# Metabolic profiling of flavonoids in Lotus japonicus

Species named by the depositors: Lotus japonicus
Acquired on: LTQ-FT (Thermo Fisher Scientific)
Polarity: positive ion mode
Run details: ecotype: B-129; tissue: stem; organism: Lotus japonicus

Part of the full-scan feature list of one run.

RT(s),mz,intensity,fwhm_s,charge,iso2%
3317,582.3041,4.2e4,3,-,-
3317,815.9650,2.0e4,3,-,-
3318,1123.6293,2.2e4,4,-,-
3321,311.9938,2.9e4,3,-,-
3322,308.0004,2.4e4,12,-,-
3322,405.2075,2.4e4,30,2,-
3322,405.4585,2.2e4,11,-,-
3323,551.8533,1.6e4,6,-,-
3323,818.9657,5.4e4,4,-,-
3323,1125.6790,2.3e4,2,-,-
3324,304.6404,2.1e4,28,-,-
3325,309.9974,2.0e4,6,-,-
3328,480.9719,1.1e5,3,-,-
3328,482.9814,7.6e4,3,-,-
3328,1362.2581,1.6e4,8,-,-
3329,550.8475,3.7e4,16,-,-
3329,1102.6568,3.0e4,53,-,-
3330,1123.6378,3.0e4,5,-,-
3330,405.4577,1.7e4,6,-,-
3331,378.0336,5.3e4,3,-,-
3332,816.9572,6.1e4,3,-,-
3332,551.3365,4.8e4,3,-,-
3332,818.9644,4.2e4,3,-,-
3332,818.9183,3.6e4,3,-,-
3333,309.9973,2.3e4,6,-,-
3334,1120.7253,1.6e4,14,-,-
3334,378.0359,7.8e4,3,-,-
3334,818.9542,4.9e4,4,-,-
3334,582.3065,3.7e4,3,-,-
3334,1165.6116,2.8e4,7,-,-
3334,817.9665,2.8e4,3,-,-
3335,610.2701,1.6e4,4,-,-
3336,405.4579,1.8e4,7,-,-
3337,304.6399,1.8e4,4,-,-
3337,816.9592,6.7e4,3,-,-
3338,814.9666,4.3e4,3,-,-
3338,311.9938,2.5e4,3,-,-
3338,481.9860,1.6e4,4,-,-
3339,308.0021,9.9e4,4,-,-
3339,818.9600,3.8e4,3,-,-
